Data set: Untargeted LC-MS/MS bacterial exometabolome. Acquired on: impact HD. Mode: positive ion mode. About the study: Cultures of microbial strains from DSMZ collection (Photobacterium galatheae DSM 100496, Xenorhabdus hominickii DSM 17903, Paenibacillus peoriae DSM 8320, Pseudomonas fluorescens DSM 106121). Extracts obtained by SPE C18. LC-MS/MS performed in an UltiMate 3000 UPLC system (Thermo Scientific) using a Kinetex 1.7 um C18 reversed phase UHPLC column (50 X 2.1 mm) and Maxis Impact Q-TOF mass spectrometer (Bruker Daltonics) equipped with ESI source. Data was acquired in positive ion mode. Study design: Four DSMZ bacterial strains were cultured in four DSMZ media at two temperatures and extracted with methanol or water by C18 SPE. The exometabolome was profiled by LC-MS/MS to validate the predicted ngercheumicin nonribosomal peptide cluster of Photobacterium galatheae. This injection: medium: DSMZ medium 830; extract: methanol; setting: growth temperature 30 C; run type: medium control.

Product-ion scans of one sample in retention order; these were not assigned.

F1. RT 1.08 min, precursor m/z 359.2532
m_z = [129.0641,84.0326,183.1201,317.0932,200.1510,175.0886,138.0909,359.2525,86.0486,139.0497,104.9881,132.0639,228.1454,231.1467,163.0447,210.1327,72.0303,110.0292,211.1210,241.1074,159.0580,210.0687,209.0637,167.0504,155.0478,188.0429,116.0287,70.0140]
rel_int = [100,83,42,15,13,12,11,11,8,8,7,7,7,7,7,7,6,6,5,5,5,5,5,4,4,4,4,4]

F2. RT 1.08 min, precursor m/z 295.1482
m_z = [86.0490,136.0388,84.0330,165.0232,98.9311,194.9703,150.9344,110.0287,116.9445,123.0045,119.0084,120.0397,70.0131,134.9584,137.0411,132.9200,182.0514,152.9735,129.0655,212.9838,176.9596,147.0773,91.0064,191.9415,130.0264,83.9957,167.9379,147.0055]
rel_int = [100,57,35,34,26,22,18,17,15,13,13,13,11,11,11,11,10,9,8,8,8,8,7,6,6,6,6,6]

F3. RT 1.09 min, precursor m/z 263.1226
m_z = [86.0486,132.9941,150.0243,98.9311,104.0091,116.9466,69.0171,87.0516,180.9988,84.0328,110.0281,70.0136,120.0404,152.9730,134.9597,99.9343,162.9859,200.9898,129.0641,195.0469,110.0550,102.0111,138.9864,120.9388,124.0718,200.9570,136.9944,176.9506]
rel_int = [100,15,13,11,11,10,8,7,7,7,7,7,5,5,4,4,4,4,4,3,3,3,3,3,3,3,2,2]

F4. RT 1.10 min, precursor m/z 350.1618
m_z = [173.0977,128.0686,101.0269,136.0379,129.0649,72.0297,150.0241,155.0832,174.1015,74.0092,201.0976,327.0488,132.9938,104.0094,83.9967,110.0287,110.0553,86.0500,98.9305,249.1075,134.9593,329.0898,112.0694,112.0338,171.0435,84.0325,102.0114,120.0418]
rel_int = [100,25,16,12,10,9,8,7,7,7,5,4,4,3,3,3,3,3,2,2,2,2,2,2,2,2,2,1]

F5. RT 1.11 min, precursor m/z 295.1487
m_z = [86.0494,136.0393,98.9310,165.0210,116.9456,84.0336,194.9720,132.9201,150.9335,129.0624,134.9611,120.0406,110.0298,87.0525,182.0509,69.0167,137.0425,152.9762,123.0063,159.0577,212.9823,119.0088,142.9191,166.0273,83.9981,195.0851,175.9932,191.9415]
rel_int = [100,50,29,29,24,23,18,17,15,13,13,12,11,9,9,8,7,7,6,6,6,6,5,5,5,5,5,5]

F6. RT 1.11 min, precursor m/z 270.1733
m_z = [211.1183,183.1198,270.1734,98.0146,141.0665,212.1225,166.0911,138.0912,113.0662,184.1237,86.0487,110.0275,253.1431,84.0318,112.0440,112.9935,70.0138,195.0862,129.0630,136.0238,142.0684,98.9304,99.0202,225.1402,165.1088,127.0473,116.9473,182.1364]
rel_int = [100,72,21,20,17,14,13,12,12,6,6,6,4,4,3,3,3,3,3,3,3,2,2,2,2,2,2,2]

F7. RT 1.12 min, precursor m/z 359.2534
m_z = [129.0642,84.0331,183.1196,104.9904,163.0431,159.0603,210.1341,72.0281,359.2509,228.1485,200.1504,139.0483,132.0419,317.0901,138.0910,110.0296,292.9683,86.0490,112.0456,167.0501,199.1553,175.0860,211.1167,352.3741,101.0653,130.0685,167.1250,288.1860]
rel_int = [100,75,39,18,11,10,10,9,9,9,9,8,8,8,8,8,7,7,7,7,5,5,5,5,4,4,4,4]

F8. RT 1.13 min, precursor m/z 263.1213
m_z = [86.0489,70.0132,159.0580,132.0432,144.0440,120.0412,98.9299,130.0268,132.9947,170.0279,150.0228,104.0085,87.0517,84.0320,116.9449,263.1181,162.9874,142.0289,110.0277,69.0171,134.9611,181.0012,152.9736,166.0531,133.0455,121.0471,99.9315,217.1142]
rel_int = [100,81,25,23,19,16,12,12,11,10,9,8,8,7,7,7,7,6,6,6,4,4,3,3,3,3,3,3]

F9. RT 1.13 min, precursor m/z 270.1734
m_z = [211.1187,183.1199,98.0154,141.0669,270.1741,212.1224,138.0907,166.0918,113.0667,184.1223,86.0489,110.0244,253.1444,195.0836,129.0645,84.0320,136.0258,155.0511,210.1342,70.0130,112.9934,99.0201,98.9332,84.9928,116.0302,142.0666,213.1283,124.0373]
rel_int = [100,59,25,16,16,11,9,8,8,8,6,5,4,4,3,3,3,3,2,2,2,2,2,2,1,1,1,1]

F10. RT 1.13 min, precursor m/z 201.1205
m_z = [98.9308,116.9452,175.0882,134.9593,86.0491,152.9726,116.0301,110.0289,158.0585,70.0132,130.0604,84.0332,156.0799,112.0450,120.0403,183.1193,115.0449,139.9636,156.0452,160.9720,158.9367,105.0258,99.9348,176.9499,157.9791,129.0652,135.9644,128.0684]
rel_int = [100,54,37,36,31,16,15,11,9,7,7,6,5,4,3,3,3,3,3,3,3,2,2,2,2,2,2,2]

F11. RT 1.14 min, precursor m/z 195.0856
m_z = [150.9346,132.9205,98.0155,195.0847,90.9014,72.8864,142.9171,70.0131,70.9069,168.9467,148.9397,173.9559,130.9235,110.0290,155.9414,111.9444,120.0412,151.9322,98.9308,84.0349,103.0107,108.9146,129.9572,138.0244,72.0296,100.8994,88.9226,124.0734]
rel_int = [100,61,52,27,22,16,15,14,13,13,10,9,8,7,7,7,7,6,6,6,5,5,5,4,4,4,3,3]

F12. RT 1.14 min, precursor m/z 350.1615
m_z = [173.0982,128.0685,120.0403,101.0265,150.0230,136.0377,174.0993,129.0624,327.0482,72.0303,74.0094,98.9317,201.0967,83.9960,84.0307,110.0528,155.0830,116.9465,104.0112,116.0298,311.0736,329.0864,110.0275,70.0134,207.0868,159.0594,171.0484,129.0287]
rel_int = [100,25,22,21,13,12,11,11,10,8,7,6,6,6,5,5,5,5,4,4,4,4,4,4,3,3,3,3]

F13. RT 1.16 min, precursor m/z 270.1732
m_z = [211.1189,183.1197,98.0151,270.1738,141.0664,138.0904,113.0663,166.0911,212.1223,86.0484,184.1222,110.0223,84.0323,195.0851,136.0365,169.0652,253.1459,129.0668,84.9907,225.1446,120.0402,182.1355,99.0173,165.1078,142.0686,112.0431,148.9380,115.0460]
rel_int = [100,69,21,15,15,11,11,11,10,8,6,5,5,4,3,3,3,3,2,2,2,2,2,2,2,2,2,2]

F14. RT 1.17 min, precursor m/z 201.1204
m_z = [98.9307,116.9458,175.0887,134.9593,86.0489,152.9733,130.0589,110.0288,70.0133,116.0292,158.0571,112.0454,156.0779,84.0319,99.9344,160.9689,120.0410,71.9000,176.9537,176.0932,115.0454,185.0731,105.0249,135.9646,118.9790,159.0603,166.0276,175.9938]
rel_int = [100,53,39,38,29,18,11,10,9,8,8,7,5,4,4,4,3,3,3,3,3,3,3,3,2,2,2,2]

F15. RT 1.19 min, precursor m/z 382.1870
m_z = [173.0975,128.0681,136.0389,101.0263,129.0655,174.0984,182.0511,201.0959,155.0847,165.0239,74.0098,110.0545,72.0293,83.9963,118.0454,110.0290,156.0438,281.1307,86.0490,123.0069,120.0409,173.0690,270.1249,73.0317,84.0331,183.0523,112.0456,129.0280]
rel_int = [100,19,16,9,8,8,5,5,5,4,4,4,4,3,3,3,3,2,2,2,2,1,1,1,1,1,1,1]

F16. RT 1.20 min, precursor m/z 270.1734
m_z = [211.1185,183.1203,98.0152,166.0901,212.1232,270.1737,141.0656,138.0913,110.0294,113.0660,253.1440,184.1247,84.0328,86.0493,136.0257,129.0654,112.0470,195.0846,70.0125,116.9463,182.1373,132.9189,134.9596,98.9314,142.0676,120.0401,165.1037,91.0079]
rel_int = [100,67,27,14,14,14,12,10,10,7,7,7,7,6,6,5,4,4,4,4,3,3,3,3,3,2,2,2]

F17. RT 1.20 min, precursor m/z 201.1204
m_z = [98.9309,116.9450,134.9599,152.9731,86.0490,175.0876,116.0304,110.0287,155.0479,158.0585,130.0585,99.9351,176.9527,160.9712,120.0426,70.0133,148.9265,84.0327,139.9630,157.9756,156.0793,105.0274,136.9914,87.0505,170.9480,127.0505,99.0117,118.9796]
rel_int = [100,63,42,30,23,18,15,9,8,7,7,5,5,5,4,4,4,4,3,3,3,3,3,3,2,2,2,2]

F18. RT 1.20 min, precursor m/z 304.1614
m_z = [245.1062,217.1074,120.0404,200.0798,304.1592,98.0153,175.0556,246.1101,172.0807,110.0292,287.1330,91.0077,218.1139,130.0258,70.0137,129.0645,86.0499,99.0232,84.0336,112.0446,244.1242,121.0464,201.0834,155.0535,147.0561,116.0312,203.0557,288.1350]
rel_int = [100,50,20,19,18,17,13,10,9,7,6,6,5,5,4,4,4,4,4,4,3,3,3,3,3,3,2,2]

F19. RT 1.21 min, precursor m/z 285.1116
m_z = [110.0291,120.0401,212.0924,70.0130,127.0465,257.1178,86.0489,166.0294,229.1332,175.0899,138.0298,84.0326,92.9984,129.0672,121.0436,268.0898,111.0298,188.0399,213.0940,116.0283,267.1090,83.0113,155.0473,95.0144,136.0399,197.0778,130.0102,211.0934]
rel_int = [100,34,31,24,12,11,11,10,9,9,8,8,7,7,7,7,6,6,5,5,5,5,5,5,5,4,4,3]

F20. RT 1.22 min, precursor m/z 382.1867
m_z = [173.0976,128.0688,101.0266,174.1004,136.0385,129.0643,74.0097,182.0520,165.0226,72.0293,155.0852,201.0968,110.0560,110.0290,118.0466,137.0442,84.0342,119.0092,120.0377,86.0514,147.0090,270.1259,281.1333,112.0352,213.0991,123.0061]
rel_int = [100,19,12,12,11,10,6,6,5,5,4,4,4,3,2,2,2,1,1,1,1,1,1,1,1,1]

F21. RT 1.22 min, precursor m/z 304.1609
m_z = [245.1069,217.1086,120.0408,200.0798,304.1603,98.0164,175.0558,246.1100,172.0806,218.1122,86.0485,129.0632,287.1325,130.0273,84.0332,91.0074,110.0294,116.0312,170.0688,98.9307,259.1332,121.0445,147.0566,70.0141,244.1236,216.1217,201.0838,185.1325]
rel_int = [100,54,25,22,19,18,17,15,11,10,10,9,5,5,5,4,4,4,3,3,3,3,2,2,2,2,2,2]

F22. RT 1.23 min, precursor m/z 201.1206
m_z = [98.9307,116.9452,134.9588,175.0884,86.0485,152.9730,116.0283,155.0471,110.0288,70.0130,99.9363,84.0328,157.9795,112.0454,103.0085,120.0415,156.0425,158.0600,176.9518,118.9785,130.0593,158.9366,194.9967,185.9650,160.9693,135.9647,99.0130,129.0643]
rel_int = [100,58,35,25,17,14,10,9,9,5,5,4,4,4,3,3,3,3,3,3,3,3,2,2,2,2,2,2]

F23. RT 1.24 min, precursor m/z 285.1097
m_z = [110.0293,212.0921,120.0410,127.0477,70.0139,84.0331,229.1279,82.0049,188.0410,175.0913,268.0891,257.1210,129.0616,86.0498,111.0309,166.0296,136.0404,83.0108,156.0433,185.0719,133.0257,102.9240,112.0455,197.0755,138.0291,119.0079,116.0288,155.0495]
rel_int = [100,38,26,20,19,16,15,12,10,9,8,8,8,8,8,7,7,7,7,7,6,6,6,5,5,4,4,4]

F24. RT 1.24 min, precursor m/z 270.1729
m_z = [211.1186,183.1199,98.0151,110.0279,141.0660,138.0897,86.0480,136.0253,212.1229,70.0132,184.1216,84.0326,175.0891,129.0651,166.0875,134.9578,91.0075,113.0675,98.9320,142.9190,120.0414,156.0460,112.0461,167.0924,253.1467,96.0354,210.9474,107.0066]
rel_int = [100,71,27,22,18,15,12,11,11,10,10,8,8,7,7,7,6,6,6,6,5,5,5,5,5,5,4,4]

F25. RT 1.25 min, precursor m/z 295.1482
m_z = [86.0488,136.0388,165.0223,182.0518,123.0042,98.9305,147.0076,120.0405,116.9462,150.9337,194.9718,110.0285,137.0415,166.0525,132.9208,176.9621,130.0275,129.0621,91.0062,84.0341,119.0075,87.0528,152.9746,166.0263,121.0435,177.0721,212.9851,209.9553]
rel_int = [100,81,43,20,18,16,15,14,11,10,9,8,6,5,5,5,5,5,5,4,4,4,4,4,3,3,3,3]

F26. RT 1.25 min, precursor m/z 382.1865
m_z = [173.0974,128.0689,136.0385,129.0638,101.0272,174.1046,182.0518,74.0094,165.0213,201.0954,72.0299,110.0544,83.9959,84.0341,173.0597,120.0397,155.0852,123.0035,264.0328,112.0695,281.1334,130.0269,110.0290,130.0670,70.0121,213.0996,179.0660]
rel_int = [100,15,13,11,9,6,6,5,4,4,3,3,3,3,2,2,2,2,2,1,1,1,1,1,1,1,1]

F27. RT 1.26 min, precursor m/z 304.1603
m_z = [245.1066,217.1074,86.0489,120.0404,200.0793,304.1616,246.1102,98.0148,175.0554,218.1112,91.0081,172.0842,130.0286,129.0623,189.0936,112.0433,287.1325,259.1345,70.0132,110.0303,201.0828,175.0910,147.0581,158.0564,154.0392,136.0399,98.9313,244.1233]
rel_int = [100,59,30,29,24,19,19,18,15,11,10,9,8,7,6,6,6,5,4,4,4,4,3,3,3,3,3,3]

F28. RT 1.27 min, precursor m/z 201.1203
m_z = [98.9308,116.9450,134.9592,152.9736,175.0880,110.0293,86.0499,158.0605,156.0435,120.0397,84.0321,155.0479,157.9798,99.9354,70.0125,117.9491,176.9486,156.9958,103.0117,152.9370,160.9711,185.9617,158.9410,167.9500,105.0267,71.9001,159.0612,182.9779]
rel_int = [100,65,36,20,12,11,8,5,5,4,4,4,3,3,3,3,3,3,2,2,2,2,2,2,2,2,2,2]

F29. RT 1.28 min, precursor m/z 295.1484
m_z = [136.0388,86.0490,165.0228,123.0047,182.0526,119.0088,120.0414,147.0085,98.9304,137.0422,87.0525,150.9338,130.0276,116.9456,166.0262,166.0551,194.9725,91.0071,132.9212,84.0340,110.0284,183.0546,129.0640,152.9704,176.9595,134.9595,191.9447,95.0039]
rel_int = [100,99,48,22,18,16,12,11,10,8,7,6,6,5,5,4,4,4,4,3,3,3,3,3,3,3,3,2]

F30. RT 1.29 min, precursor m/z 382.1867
m_z = [173.0974,128.0676,101.0263,136.0393,129.0643,182.0493,174.1014,84.0327,165.0238,155.0834,201.0962,110.0544,72.0294,74.0090,86.0500,83.9965,173.0619,130.0284,195.0484,70.0140,110.0295,183.1175,231.0986,120.0416,281.1281,129.0256,141.0677,211.1186]
rel_int = [100,18,10,10,9,8,8,7,6,5,5,4,4,4,3,3,3,3,3,3,3,2,2,2,2,2,2,2]

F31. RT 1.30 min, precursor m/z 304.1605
m_z = [245.1065,217.1082,86.0489,304.1611,200.0807,98.0147,172.0794,120.0409,91.0084,110.0296,246.1101,175.0551,116.0284,287.1326,218.1115,130.0298,234.0213,72.0285,112.0420,84.0339,244.1220,129.0635,189.0938,70.0129,98.9289,147.0564,115.0438,87.0517]
rel_int = [100,62,50,22,21,18,14,14,13,13,13,13,9,8,8,8,6,6,5,5,5,5,5,4,4,4,4,3]

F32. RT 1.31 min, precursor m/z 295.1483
m_z = [86.0489,136.0387,165.0228,123.0051,182.0517,147.0083,119.0094,120.0397,98.9315,150.9348,137.0427,116.9455,87.0519,194.9717,91.0076,110.0287,166.0272,132.9195,134.9586,176.9591,166.0536,191.9431,84.0316,129.0641,130.0278,124.0093,120.0148,209.9561]
rel_int = [100,81,37,21,18,12,12,9,6,5,5,5,4,4,4,3,3,3,3,2,2,2,2,2,2,1,1,1]

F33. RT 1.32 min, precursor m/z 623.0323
m_z = [623.0322,540.0026,477.9834,558.0134,475.9868,393.9610,455.9817,413.9663,415.9619,541.0046,331.9392,351.9456,289.9250,457.9775,353.9436]
rel_int = [100,83,37,32,18,16,14,11,10,10,6,6,5,4,4]

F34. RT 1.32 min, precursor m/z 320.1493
m_z = [172.0839,217.1122,86.0493,120.0402,104.0094,173.0889,158.0629,124.0740,189.0974,129.0657,110.0295,130.0238,141.0668,174.0824,84.0338,70.0120,98.9309,136.0395,60.9573,169.0995,156.0443,132.0068,218.1161,72.0293,143.0835,83.9973,219.1077,96.0354]
rel_int = [100,55,32,16,16,9,9,8,7,6,6,6,6,5,5,5,5,4,4,4,4,4,4,3,3,3,3,2]

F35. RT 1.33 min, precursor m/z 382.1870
m_z = [173.0972,128.0685,136.0383,101.0270,120.0405,110.0298,129.0662,72.0306,201.0968,84.0318,270.1277,209.0651,110.0537,119.0099,174.1010,165.0224,130.0467,137.0462,339.2093,86.0499,155.0864,83.9951,272.1143,326.1567,153.0344,156.0440,195.0471,268.1448]
rel_int = [100,23,15,14,12,10,8,7,7,6,6,6,6,5,5,5,4,4,4,4,4,4,4,4,4,3,3,3]

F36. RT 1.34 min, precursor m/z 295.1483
m_z = [86.0490,136.0389,165.0218,123.0049,182.0519,147.0098,119.0091,137.0423,87.0514,91.0086,194.9734,116.9447,150.9348,98.9321,132.9209,212.9854,120.0408,110.0293,166.0262,70.0127,84.0325,130.0295,183.0544,95.0035,129.0638,112.0094,176.9570,83.9963]
rel_int = [100,81,39,24,16,14,12,7,6,6,5,5,5,4,4,4,4,3,3,3,3,3,2,2,2,2,2,2]

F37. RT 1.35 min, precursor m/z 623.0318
m_z = [623.0317,540.0030,477.9841,558.0142,475.9863,393.9601,455.9797,415.9631,413.9684,541.0050,331.9393,351.9456,478.9852,289.9250,353.9408]
rel_int = [100,79,28,26,18,13,12,10,9,9,7,5,4,4,4]

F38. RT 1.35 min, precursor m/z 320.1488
m_z = [172.0848,217.1125,86.0488,104.0096,120.0415,124.0739,189.0958,218.1162,129.0639,169.1021,173.0886,110.0293,158.0622,141.0659,130.0262,174.0822,84.0320,132.0106,159.0590,60.9553,143.0836,70.0129,175.0874,87.0532,156.0446,147.0775,96.0342,98.0512]
rel_int = [100,45,36,31,17,15,12,8,7,7,7,7,6,6,5,4,4,3,3,3,3,3,3,3,2,2,2,2]

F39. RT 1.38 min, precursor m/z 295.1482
m_z = [86.0488,136.0388,165.0225,123.0047,182.0501,147.0085,119.0090,98.9304,150.9344,134.9590,116.9447,194.9725,189.0467,87.0525,129.0629,176.9571,137.0398,132.9186,191.9423,84.0331,120.0402,166.0240,91.0076,110.0300,95.0029,130.0268,70.0124,212.9868]
rel_int = [100,89,50,18,16,11,11,10,7,6,6,6,6,5,5,5,5,5,4,4,4,4,3,3,3,3,3,3]

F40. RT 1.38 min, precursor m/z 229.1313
m_z = [116.0301,86.0487,70.0137,72.0296,129.0635,84.0322,117.0326,110.0305,87.0522,130.0447,170.0257,104.9885,116.9442,132.0642,118.9011,150.9362,98.0159,186.8965,127.9177,132.9227,148.9410,116.9104]
rel_int = [100,59,37,36,13,13,8,8,4,4,4,4,4,3,3,3,3,3,2,2,2,2]

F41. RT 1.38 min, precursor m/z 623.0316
m_z = [623.0323,540.0026,558.0132,477.9831,475.9866,393.9613,455.9813,415.9636,413.9661,541.0043,331.9395,351.9468,457.9772,289.9266,395.9550]
rel_int = [100,83,28,27,18,15,13,11,10,9,7,6,5,4,4]

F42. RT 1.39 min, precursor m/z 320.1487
m_z = [172.0842,217.1124,86.0486,104.0091,120.0409,110.0286,124.0738,84.0325,189.0942,173.0873,129.0636,169.1016,158.0639,132.0102,156.0437,143.0812,136.0391,116.9458,218.1159,106.0043,130.0282,60.9557,174.0830,102.0126,144.0405,70.0119,83.9949,105.0127]
rel_int = [100,42,27,21,20,10,10,9,9,8,8,7,5,5,5,5,5,4,4,3,3,3,3,2,2,2,2,2]

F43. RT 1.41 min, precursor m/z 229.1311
m_z = [116.0298,86.0484,70.0138,72.0293,84.0344,110.0272,129.0662,120.0417,181.0669,141.0682,87.0526,69.0181,115.0128,84.9904,186.8989,83.0131,98.9307,132.9211,111.0498,170.0302,103.0120]
rel_int = [100,53,40,39,12,10,7,6,6,5,5,4,4,3,3,3,3,3,2,2,2]

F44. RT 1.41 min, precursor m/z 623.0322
m_z = [623.0308,540.0022,477.9828,558.0133,475.9880,393.9601,455.9803,413.9690,415.9635,541.0052,331.9397,351.9470,289.9251,457.9760]
rel_int = [100,83,32,27,16,14,14,11,11,8,7,5,5,5]

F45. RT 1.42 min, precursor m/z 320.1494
m_z = [172.0844,217.1133,120.0413,104.0093,129.0647,86.0488,188.0398,158.0623,141.0664,173.0903,189.0926,130.0285,124.0718,175.0895,110.0291,218.1167,174.0820,116.9440,130.0637,84.0328,143.0819,146.0222,144.0421,170.0294,197.0794,132.0097,87.0539,98.0135]
rel_int = [100,52,52,38,26,26,17,15,13,13,12,12,12,10,10,9,9,8,8,7,7,7,6,6,6,6,5,5]

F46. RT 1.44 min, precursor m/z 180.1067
m_z = [84.0327,98.9298,129.0632,86.0491,134.9599,116.9438,130.0480,100.9587,85.0368,130.0260,152.9707,152.1069,93.0264,102.9249,111.0497,153.1035,102.0492,111.9745,123.0422,140.9796]
rel_int = [100,19,17,9,8,8,7,7,6,5,5,5,4,4,4,4,4,4,4,3]

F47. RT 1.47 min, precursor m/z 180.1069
m_z = [84.0330,98.9321,86.0492,72.0287,129.0653,134.9576,100.9605,153.1023,130.0470,100.0320,116.9428,111.9746,119.0161,140.9217,112.0354]
rel_int = [100,20,13,12,8,6,6,6,5,5,5,4,4,4,4]

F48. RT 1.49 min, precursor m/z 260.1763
m_z = [98.9313,116.9456,146.0243,70.0135,188.0415,134.9590,152.9726,144.0461,159.0580,132.0429,130.0258,120.0403,176.9785,91.0081,194.9905,110.0293,118.0247,175.0544,170.0285,142.0293,84.0319,143.0361,158.9657,158.0486,151.9363,198.9557,171.0612,189.0448]
rel_int = [100,57,45,43,41,31,22,18,17,13,12,11,9,8,8,7,7,6,6,5,5,5,5,4,4,4,4,4]

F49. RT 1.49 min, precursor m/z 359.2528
m_z = [129.0635,84.0325,163.0410,86.0499,292.9724,104.9902,260.1750,159.0596,211.1186,130.0659,72.0280,147.0773,183.1200,136.0359,70.0117,170.0308,111.0473,130.0279,235.1343,116.9481,243.1497,316.9425,101.0663,132.0427,166.0681,167.0586,110.0274,157.0633]
rel_int = [100,58,33,22,20,19,18,14,10,10,9,9,8,8,8,7,7,7,6,6,6,6,6,6,5,5,5,5]

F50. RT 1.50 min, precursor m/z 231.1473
m_z = [72.0297,116.0297,86.0487,70.0132,150.9358,132.9200,129.0640,132.0647,115.0121,73.0344,90.9007,110.0269,175.0906,148.9320,94.0207,142.0289,168.9467,84.0320,130.0254,125.0320,83.0124,119.0423,168.9842,214.9955,98.0131,144.0373,165.9462,72.8856]
rel_int = [100,60,53,27,24,14,13,10,7,7,7,5,5,5,5,5,5,5,4,4,4,4,4,4,4,4,4,4]

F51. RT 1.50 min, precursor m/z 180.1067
m_z = [84.0329,129.0639,116.9443,98.9298,134.9597,72.0297,86.0492,85.0364,130.0479,153.1032,100.9584,136.0419,147.0758,91.0054,167.9530,115.0164,111.9715,139.0455,176.9505,140.9610]
rel_int = [100,20,13,9,9,8,7,7,7,5,5,5,4,4,4,4,3,3,3,3]
